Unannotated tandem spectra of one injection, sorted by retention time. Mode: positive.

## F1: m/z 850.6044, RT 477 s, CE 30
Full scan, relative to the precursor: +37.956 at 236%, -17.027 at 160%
(146.9815, 22)|(184.0729, 100)|(265.2508, 11)|(667.4696, 41)|(791.4423, 17)
(798.7603, 12)

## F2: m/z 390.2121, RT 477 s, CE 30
(72.0406, 12)|(139.9715, 12)|(149.0227, 100)|(172.1558, 12)

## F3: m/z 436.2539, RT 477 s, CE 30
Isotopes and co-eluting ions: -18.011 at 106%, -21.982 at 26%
(50.4136, 39)|(58.2047, 43)|(59.6767, 45)|(149.0234, 100)|(275.9234, 46)
(412.9194, 56)

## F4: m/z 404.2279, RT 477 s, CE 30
(88.1123, 88)|(137.8590, 85)|(157.2028, 100)|(163.0264, 83)|(391.0621, 97)

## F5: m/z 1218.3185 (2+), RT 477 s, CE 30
(184.0732, 100)|(406.7674, 5)|(502.3326, 15)|(524.3152, 12)|(525.3153, 8)
(643.4666, 21)|(644.4736, 14)|(767.4678, 11)|(768.4622, 7)|(804.5580, 9)
(826.5405, 20)|(827.5408, 16)|(1411.8644, 6)

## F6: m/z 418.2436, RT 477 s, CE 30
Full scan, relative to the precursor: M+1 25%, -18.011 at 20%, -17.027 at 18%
(64.3369, 89)|(77.8961, 77)|(87.3922, 83)|(116.1954, 82)|(120.3105, 91)
(309.3589, 96)|(366.9886, 100)

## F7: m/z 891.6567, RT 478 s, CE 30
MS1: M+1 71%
(120.9328, 22)|(124.8848, 21)|(184.0733, 100)|(759.9405, 21)

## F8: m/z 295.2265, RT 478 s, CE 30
(58.4100, 74)|(59.6346, 85)|(73.7427, 85)|(77.0563, 79)|(135.6060, 83)
(184.2946, 100)|(254.2330, 82)|(259.9272, 81)

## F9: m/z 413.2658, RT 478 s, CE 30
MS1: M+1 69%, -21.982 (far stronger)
(72.0404, 56)|(80.9679, 56)|(285.0976, 57)|(288.2304, 61)|(362.7678, 62)
(385.0341, 55)|(413.2660, 100)

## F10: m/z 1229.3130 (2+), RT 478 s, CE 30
(184.0745, 16)|(187.9369, 10)|(263.9066, 9)|(439.8396, 9)|(621.4893, 13)
(643.4678, 100)|(644.4705, 58)|(690.3022, 9)|(698.7674, 8)|(767.4554, 48)
(768.4666, 31)|(826.5331, 85)|(827.5459, 47)|(2370.4849, 11)

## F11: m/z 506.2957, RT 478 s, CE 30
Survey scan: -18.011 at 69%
(86.1203, 80)|(99.0437, 100)|(290.6852, 96)|(427.9285, 96)

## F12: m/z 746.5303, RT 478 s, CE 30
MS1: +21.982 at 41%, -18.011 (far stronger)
(123.1173, 75)|(133.0864, 100)|(202.1072, 61)|(216.1238, 71)|(234.9408, 51)

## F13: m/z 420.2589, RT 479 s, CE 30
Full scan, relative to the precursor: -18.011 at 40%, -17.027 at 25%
(68.0445, 88)|(70.8990, 75)|(77.4346, 100)|(83.3281, 94)|(141.7923, 82)
(147.9814, 93)

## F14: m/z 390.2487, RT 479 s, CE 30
(88.1124, 13)|(99.9621, 12)|(123.0803, 12)|(125.8648, 11)|(149.0235, 100)
(311.9950, 11)

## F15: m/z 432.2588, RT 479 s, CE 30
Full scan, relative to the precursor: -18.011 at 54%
(88.1119, 100)|(113.0593, 41)|(301.7763, 62)

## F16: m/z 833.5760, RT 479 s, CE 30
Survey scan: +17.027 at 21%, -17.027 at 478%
(104.1071, 2)|(104.9822, 2)|(125.0003, 3)|(184.0732, 100)|(185.0766, 25)
(186.0782, 17)|(256.7676, 2)|(272.8457, 2)|(502.3288, 6)|(524.3097, 4)
(525.3182, 2)

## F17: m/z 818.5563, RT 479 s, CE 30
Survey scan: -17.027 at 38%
(86.0965, 6)|(125.0000, 2)|(184.0732, 100)|(185.0762, 20)|(186.0782, 7)
(263.9324, 2)|(442.3223, 2)|(448.9649, 3)|(527.6289, 2)

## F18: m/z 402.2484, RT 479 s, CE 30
(54.9170, 72)|(76.9946, 71)|(99.0445, 100)|(221.0543, 72)

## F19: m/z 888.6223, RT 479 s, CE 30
(147.1909, 6)|(184.0734, 100)|(327.2910, 9)|(611.4984, 16)

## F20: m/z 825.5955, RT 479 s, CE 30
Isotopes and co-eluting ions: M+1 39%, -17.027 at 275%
(95.0853, 2)|(109.1012, 1)|(117.0706, 1)|(127.1244, 1)|(131.0852, 2)
(146.9817, 51)|(184.0732, 25)|(185.0762, 1)|(337.2711, 5)|(416.4883, 1)
(465.2404, 2)|(487.2237, 3)|(524.3112, 1)|(606.1406, 1)|(621.4879, 10)
(643.3583, 2)|(643.4692, 100)|(767.4597, 24)

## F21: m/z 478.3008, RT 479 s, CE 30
(88.1121, 100)|(226.7400, 48)

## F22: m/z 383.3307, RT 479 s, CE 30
(120.8843, 30)|(186.9513, 32)|(377.8919, 31)|(383.3312, 100)

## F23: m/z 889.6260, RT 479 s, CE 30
(150.2251, 15)|(184.0734, 100)|(408.8136, 18)

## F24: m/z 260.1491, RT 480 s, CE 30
(55.9397, 100)|(70.8309, 81)|(74.9772, 90)|(78.4254, 92)|(86.2942, 92)
(97.4182, 92)|(140.2122, 96)|(209.1964, 82)

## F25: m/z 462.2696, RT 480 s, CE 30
(51.1122, 79)|(70.7944, 76)|(75.1140, 79)|(75.2265, 80)|(88.1121, 100)
(165.9261, 83)|(307.5640, 82)

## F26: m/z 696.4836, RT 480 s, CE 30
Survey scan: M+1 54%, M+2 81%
(119.0857, 100)|(133.0637, 17)|(183.7765, 14)|(239.1619, 16)|(661.4385, 47)

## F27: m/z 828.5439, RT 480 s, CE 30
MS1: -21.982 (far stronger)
(87.0997, 1)|(125.0004, 2)|(146.9816, 19)|(184.0732, 100)|(185.0766, 1)
(337.2744, 1)|(623.4970, 2)|(643.4698, 4)|(644.4729, 13)|(645.4765, 29)
(646.4826, 1)|(768.4679, 2)|(769.4690, 8)|(828.5375, 4)

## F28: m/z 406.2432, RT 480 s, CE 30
(62.0219, 86)|(66.0270, 100)|(78.7991, 92)|(79.7558, 91)|(104.6114, 91)
(170.6054, 92)|(371.0792, 86)

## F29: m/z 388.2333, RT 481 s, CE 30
(66.8968, 41)|(88.1117, 100)

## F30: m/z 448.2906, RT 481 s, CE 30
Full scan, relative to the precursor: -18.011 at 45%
(50.6217, 55)|(78.5787, 59)|(81.7772, 55)|(88.1118, 100)|(100.1511, 63)
(123.2032, 67)|(331.4106, 59)

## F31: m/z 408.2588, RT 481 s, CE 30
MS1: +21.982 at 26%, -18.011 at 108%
(70.1114, 85)|(80.0406, 100)|(117.0120, 91)|(123.3611, 95)

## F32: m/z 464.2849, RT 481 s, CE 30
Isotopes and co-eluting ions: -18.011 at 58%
(67.5718, 99)|(70.1776, 100)|(122.2692, 84)|(130.4651, 95)|(206.8812, 95)
(307.9585, 94)

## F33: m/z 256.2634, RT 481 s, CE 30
(73.0918, 22)|(138.0340, 19)|(194.8073, 23)|(256.2631, 100)

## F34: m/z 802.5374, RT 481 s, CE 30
(86.0962, 3)|(107.5283, 2)|(110.1568, 2)|(132.5006, 2)|(184.0730, 100)
(216.6321, 2)|(439.6804, 2)

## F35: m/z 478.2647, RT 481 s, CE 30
(52.2900, 58)|(54.7595, 55)|(58.2756, 56)|(61.4432, 55)|(65.5092, 52)
(88.1118, 100)|(90.0011, 57)|(142.9753, 57)|(166.2546, 59)

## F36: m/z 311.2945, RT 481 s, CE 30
(84.8949, 100)|(159.9580, 96)|(166.9669, 91)|(208.1002, 96)|(230.9752, 95)
(259.7620, 85)

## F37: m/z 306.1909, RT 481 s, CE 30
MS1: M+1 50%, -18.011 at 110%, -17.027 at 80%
(140.1747, 89)|(158.1822, 96)|(179.0084, 90)|(238.7427, 100)|(256.3156, 91)

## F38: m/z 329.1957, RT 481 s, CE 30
(67.9372, 90)|(78.5440, 96)|(91.1352, 100)|(108.6160, 88)|(144.1007, 89)
(174.4843, 83)|(278.6360, 100)

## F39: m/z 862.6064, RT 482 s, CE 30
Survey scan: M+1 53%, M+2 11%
(125.0000, 1)|(184.0730, 100)|(185.0760, 1)|(804.5566, 6)

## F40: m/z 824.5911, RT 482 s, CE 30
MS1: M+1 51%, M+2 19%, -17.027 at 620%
(151.1317, 2)|(184.0521, 5)|(184.0730, 100)|(320.8071, 2)|(524.3131, 4)
(589.1252, 2)|(684.7886, 2)|(766.5392, 3)|(779.6228, 2)

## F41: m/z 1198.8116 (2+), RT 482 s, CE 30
(184.0730, 100)|(373.0845, 6)|(524.3149, 10)|(525.3192, 6)|(643.4744, 14)
(644.4675, 11)|(767.4598, 9)|(768.4462, 6)|(804.5681, 7)|(826.5403, 17)

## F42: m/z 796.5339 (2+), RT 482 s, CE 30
(184.0731, 100)|(417.2666, 5)|(524.3155, 5)|(605.4536, 14)|(643.4765, 12)
(788.5170, 6)|(826.5393, 8)

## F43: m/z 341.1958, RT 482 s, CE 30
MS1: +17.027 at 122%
(79.8690, 94)|(170.6896, 100)|(183.5759, 91)|(246.7394, 96)

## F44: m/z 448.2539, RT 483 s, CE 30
(51.2475, 84)|(54.5818, 100)|(105.0984, 81)|(119.9939, 86)|(157.2734, 86)
(267.4461, 94)

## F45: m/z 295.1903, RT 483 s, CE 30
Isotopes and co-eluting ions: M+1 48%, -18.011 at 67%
(77.0261, 77)|(93.2786, 81)|(94.5025, 100)|(95.0863, 76)|(99.0827, 88)
(144.7340, 79)|(174.5698, 79)|(180.3056, 82)

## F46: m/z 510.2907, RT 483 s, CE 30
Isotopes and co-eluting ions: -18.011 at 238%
(55.8956, 89)|(60.0404, 100)|(85.1095, 90)|(137.8343, 97)|(229.9621, 96)

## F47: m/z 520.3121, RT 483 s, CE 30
(76.1578, 80)|(88.8485, 84)|(135.3598, 77)|(171.9931, 76)|(186.6102, 80)
(196.5270, 85)|(217.6346, 98)|(243.1124, 100)|(261.0125, 82)

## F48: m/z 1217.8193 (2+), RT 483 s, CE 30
(184.0732, 100)|(198.2083, 9)|(213.8111, 12)|(524.3110, 19)|(643.4701, 25)
(644.4838, 13)|(724.6305, 10)|(826.5397, 20)|(848.4186, 11)|(2250.7197, 12)

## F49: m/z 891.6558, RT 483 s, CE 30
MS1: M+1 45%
(184.0739, 100)|(240.9849, 29)|(723.8997, 30)|(797.9813, 32)|(806.2852, 32)

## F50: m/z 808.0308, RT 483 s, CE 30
(86.0962, 5)|(87.0994, 1)|(124.9997, 2)|(184.0732, 100)|(185.0766, 36)
(186.0776, 25)|(187.0812, 3)

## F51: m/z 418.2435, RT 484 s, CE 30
(84.5515, 82)|(188.1747, 84)|(350.9276, 100)

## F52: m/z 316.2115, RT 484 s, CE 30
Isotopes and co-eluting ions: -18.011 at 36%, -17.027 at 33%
(51.0607, 100)|(66.8966, 88)|(111.0435, 88)|(316.2091, 81)

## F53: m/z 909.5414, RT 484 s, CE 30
(184.0749, 86)|(370.0101, 41)|(643.4796, 52)|(644.4722, 100)|(747.2742, 39)

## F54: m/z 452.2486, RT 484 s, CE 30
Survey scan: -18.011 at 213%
(65.2307, 69)|(67.4040, 65)|(123.3405, 73)|(141.0093, 71)|(141.4135, 80)
(224.6211, 87)|(226.0286, 66)|(239.1487, 100)

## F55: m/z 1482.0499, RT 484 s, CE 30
(184.0731, 100)|(185.0766, 1)|(716.5208, 4)|(766.5375, 6)

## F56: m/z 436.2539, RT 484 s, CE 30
(55.6797, 93)|(69.6589, 93)|(97.0581, 91)|(124.3904, 100)|(380.5064, 86)

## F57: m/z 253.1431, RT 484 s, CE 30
(55.2448, 95)|(104.9677, 99)|(118.6918, 92)|(158.6297, 100)|(174.6393, 96)
(251.1818, 92)

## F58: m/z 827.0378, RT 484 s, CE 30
(91.0539, 2)|(93.0696, 2)|(95.0852, 3)|(107.0853, 1)|(119.0856, 2)
(123.1167, 1)|(146.9816, 71)|(184.0730, 15)|(337.2733, 6)|(338.2751, 2)
(465.2385, 2)|(487.2212, 4)|(621.4886, 9)|(622.4930, 4)|(643.4693, 100)
(644.4728, 50)|(767.4618, 24)|(768.4649, 14)

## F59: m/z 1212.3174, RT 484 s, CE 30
(146.9812, 25)|(184.0729, 100)|(458.5094, 20)|(605.4573, 26)

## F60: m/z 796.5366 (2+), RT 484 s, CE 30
(184.0731, 100)|(185.0787, 6)|(223.2797, 6)|(524.3120, 14)|(525.3229, 5)
(606.4620, 7)|(627.1177, 5)|(643.4718, 10)|(644.4758, 8)|(789.5099, 7)

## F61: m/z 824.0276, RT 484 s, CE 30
(123.1177, 1)|(183.9624, 2)|(184.0731, 100)|(202.1077, 5)|(240.1788, 1)
(340.3204, 4)|(482.0849, 1)|(524.3172, 2)|(766.5399, 7)

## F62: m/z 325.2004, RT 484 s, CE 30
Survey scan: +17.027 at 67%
(169.0872, 98)|(301.7454, 94)|(318.7315, 100)|(323.0930, 87)

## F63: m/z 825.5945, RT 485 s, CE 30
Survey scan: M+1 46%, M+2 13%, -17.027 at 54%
(125.0003, 2)|(146.9816, 47)|(184.0522, 4)|(184.0729, 98)|(185.0763, 11)
(337.2747, 5)|(487.2218, 3)|(621.4877, 7)|(643.3682, 2)|(643.4697, 100)
(643.6075, 3)|(767.4515, 24)

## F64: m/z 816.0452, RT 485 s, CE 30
(86.0963, 4)|(125.0000, 2)|(184.0731, 100)|(643.4641, 1)

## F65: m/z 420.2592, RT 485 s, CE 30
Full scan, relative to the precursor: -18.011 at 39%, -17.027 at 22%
(66.0542, 84)|(115.0208, 88)|(126.0879, 90)|(153.0511, 100)

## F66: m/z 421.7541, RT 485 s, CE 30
(110.0709, 47)|(117.8763, 49)|(276.6682, 54)|(341.1773, 100)

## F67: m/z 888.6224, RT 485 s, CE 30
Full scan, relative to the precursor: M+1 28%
(98.5143, 9)|(184.0729, 100)|(450.4728, 9)|(686.6411, 10)

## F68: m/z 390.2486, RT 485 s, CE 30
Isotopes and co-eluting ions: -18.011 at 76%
(85.0280, 14)|(149.0231, 100)|(167.0327, 19)|(349.0856, 15)

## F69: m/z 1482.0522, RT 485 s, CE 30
(184.0731, 100)|(185.0762, 12)|(186.0784, 2)|(497.7287, 1)|(717.5250, 2)
(739.0753, 1)|(767.5451, 3)

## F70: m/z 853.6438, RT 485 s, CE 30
(146.9817, 85)|(155.8092, 9)|(184.0732, 67)|(648.5125, 15)|(669.4802, 12)
(670.4886, 100)|(671.5099, 12)|(794.4818, 27)

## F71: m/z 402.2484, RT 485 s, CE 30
(57.9396, 66)|(88.1112, 70)|(187.8834, 66)|(221.1928, 73)|(231.2869, 68)
(233.1395, 67)|(341.1789, 100)

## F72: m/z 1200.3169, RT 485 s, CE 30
(171.1356, 24)|(176.9778, 26)|(184.0735, 100)|(362.1724, 26)|(404.9417, 27)
(445.2742, 25)|(524.3144, 38)|(1189.3452, 27)

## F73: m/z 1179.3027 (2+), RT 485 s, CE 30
(184.0731, 100)|(185.0762, 9)|(209.0740, 6)|(465.3145, 9)|(524.3134, 15)
(605.4506, 16)|(606.4611, 11)|(609.1961, 7)|(643.4650, 9)|(729.4483, 12)
(766.5345, 9)|(788.5199, 18)

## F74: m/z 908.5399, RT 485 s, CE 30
(133.1362, 29)|(146.9818, 69)|(243.7716, 29)|(643.4709, 100)|(826.5353, 40)

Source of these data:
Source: Caenorhabditis elegans
Acquired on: Thermo Orbitrap ID-X Tribrid
Material: whole worms (day 1 adults)
Medium: NGM plates with OP50, 51 mM NaCl
Genotype: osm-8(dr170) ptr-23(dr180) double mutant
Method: positive mode lipidomics, C18
Time: day 1 adult
This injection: sample source: C.Elegans tissue
Data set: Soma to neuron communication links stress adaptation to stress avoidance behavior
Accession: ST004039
